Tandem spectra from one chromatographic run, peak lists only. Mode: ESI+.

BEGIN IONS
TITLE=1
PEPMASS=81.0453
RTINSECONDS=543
54.0346 100
81.0452 78
END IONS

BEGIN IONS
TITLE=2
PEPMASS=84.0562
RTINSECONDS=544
56.0502 62
57.0472 8
57.0535 55
84.0560 100
END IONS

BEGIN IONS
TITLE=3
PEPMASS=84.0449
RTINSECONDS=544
56.0502 33
57.0535 27
71.0528 2
84.0448 100
END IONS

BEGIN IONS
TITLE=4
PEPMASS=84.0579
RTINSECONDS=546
56.0502 67
57.0535 65
67.0547 3
84.0560 100
END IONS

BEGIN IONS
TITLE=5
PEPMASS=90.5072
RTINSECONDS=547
72.0813 100
END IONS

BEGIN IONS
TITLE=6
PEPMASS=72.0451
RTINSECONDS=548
55.0184 8
55.0549 100
57.0580 24
72.0449 37
END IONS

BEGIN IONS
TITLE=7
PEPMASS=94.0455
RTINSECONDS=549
53.0394 20
71.0297 100
73.9535 10
80.0348 11
END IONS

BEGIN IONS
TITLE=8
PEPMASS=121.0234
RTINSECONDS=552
81.0452 100
93.0452 9
93.0700 6
END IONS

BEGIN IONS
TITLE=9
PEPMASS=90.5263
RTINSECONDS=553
70.0656 6
72.0448 5
72.0813 100
END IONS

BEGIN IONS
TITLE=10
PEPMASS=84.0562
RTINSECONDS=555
56.0502 64
57.0535 100
84.0562 68
END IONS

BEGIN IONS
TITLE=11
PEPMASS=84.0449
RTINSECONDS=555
56.0502 50
57.0535 69
84.0448 100
END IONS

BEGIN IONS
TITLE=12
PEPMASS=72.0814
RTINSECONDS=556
53.0394 2
55.0186 3
55.0549 38
56.0502 2
57.0580 11
72.0813 100
END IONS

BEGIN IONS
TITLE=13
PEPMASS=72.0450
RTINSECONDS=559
55.0185 5
55.0549 100
56.0502 6
57.0580 26
72.0449 35
END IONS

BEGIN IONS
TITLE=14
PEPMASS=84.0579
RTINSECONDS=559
56.0502 60
57.0474 13
57.0535 100
84.0562 53
END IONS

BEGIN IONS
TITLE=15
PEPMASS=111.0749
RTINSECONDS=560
70.0657 23
78.9992 5
88.0046 100
97.0098 50
END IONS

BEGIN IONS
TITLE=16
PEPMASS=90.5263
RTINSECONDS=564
70.0656 6
72.0449 5
72.0813 100
END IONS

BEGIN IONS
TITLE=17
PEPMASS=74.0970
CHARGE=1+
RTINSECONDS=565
56.0502 14
57.0342 1
57.0706 2
58.0658 1
59.0736 1
74.0969 100
END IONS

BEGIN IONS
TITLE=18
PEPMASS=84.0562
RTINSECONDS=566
56.0502 59
57.0535 100
84.0562 49
END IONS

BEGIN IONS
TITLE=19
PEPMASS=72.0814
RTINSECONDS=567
53.0393 2
55.0185 2
55.0549 37
56.0501 2
57.0580 10
72.0813 100
END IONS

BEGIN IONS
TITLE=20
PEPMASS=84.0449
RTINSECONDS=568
56.0502 59
57.0535 100
84.0448 93
END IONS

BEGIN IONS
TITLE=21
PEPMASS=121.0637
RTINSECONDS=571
81.0452 100
94.0655 4
121.0636 70
END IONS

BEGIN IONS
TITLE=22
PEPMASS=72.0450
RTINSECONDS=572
53.0393 5
54.0345 4
55.0184 6
55.0549 100
56.0502 7
57.0580 30
72.0449 43
END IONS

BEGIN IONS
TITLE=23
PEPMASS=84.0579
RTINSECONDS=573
56.0502 62
57.0535 100
84.0561 59
END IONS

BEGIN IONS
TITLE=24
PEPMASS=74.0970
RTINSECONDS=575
56.0502 23
57.0342 2
57.0706 1
58.0659 1
74.0970 100
END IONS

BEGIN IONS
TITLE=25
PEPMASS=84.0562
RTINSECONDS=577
56.0502 51
57.0535 100
84.0562 49
END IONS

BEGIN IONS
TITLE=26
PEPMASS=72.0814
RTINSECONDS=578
55.0186 2
55.0549 30
56.0502 2
57.0580 10
72.0813 100
END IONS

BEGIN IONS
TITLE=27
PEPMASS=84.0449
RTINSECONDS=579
56.0502 56
57.0535 100
84.0448 69
END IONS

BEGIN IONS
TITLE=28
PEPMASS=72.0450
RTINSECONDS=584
53.0393 4
54.0345 4
55.0185 8
55.0549 100
56.0502 7
57.0580 34
72.0449 44
END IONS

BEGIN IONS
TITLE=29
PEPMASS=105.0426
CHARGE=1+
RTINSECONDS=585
55.0185 13
57.0061 5
64.0189 100
105.0448 89
END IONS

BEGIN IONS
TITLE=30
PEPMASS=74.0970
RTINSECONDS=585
56.0502 37
57.0341 2
57.0705 2
74.0969 100
END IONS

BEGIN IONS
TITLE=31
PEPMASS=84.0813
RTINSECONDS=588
56.0502 56
57.0535 100
84.0812 38
END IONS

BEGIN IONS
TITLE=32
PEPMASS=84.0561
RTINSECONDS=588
56.0502 54
57.0535 100
84.0562 54
END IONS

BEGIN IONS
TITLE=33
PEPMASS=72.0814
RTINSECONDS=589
55.0185 2
55.0549 28
56.0502 2
57.0580 11
70.0657 1
72.0813 100
END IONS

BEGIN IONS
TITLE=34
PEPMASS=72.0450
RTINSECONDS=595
53.0392 4
55.0185 6
55.0549 100
56.0502 7
57.0580 33
70.0656 5
72.0449 38
END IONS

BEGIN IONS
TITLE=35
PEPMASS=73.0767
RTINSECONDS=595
56.0502 61
73.0765 100
END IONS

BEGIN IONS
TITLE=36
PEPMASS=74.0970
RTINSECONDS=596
56.0502 45
57.0342 4
74.0969 100
END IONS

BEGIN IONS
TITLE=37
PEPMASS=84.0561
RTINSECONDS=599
56.0502 56
57.0535 100
84.0562 61
END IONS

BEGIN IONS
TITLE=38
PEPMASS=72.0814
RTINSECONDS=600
53.0393 1
55.0185 3
55.0549 28
56.0502 2
57.0580 10
70.0656 1
72.0813 100
END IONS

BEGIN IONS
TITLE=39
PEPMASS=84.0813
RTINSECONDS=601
56.0502 56
57.0535 100
67.0297 4
67.0548 4
84.0811 51
END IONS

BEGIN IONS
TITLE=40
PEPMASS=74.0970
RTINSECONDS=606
56.0502 61
57.0342 4
74.0969 100
END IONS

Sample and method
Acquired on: Q Exactive Plus
Run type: pooled QC
Method: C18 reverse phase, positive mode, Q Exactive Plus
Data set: Universtiy of Oklahoma USA soils 2019
MassIVE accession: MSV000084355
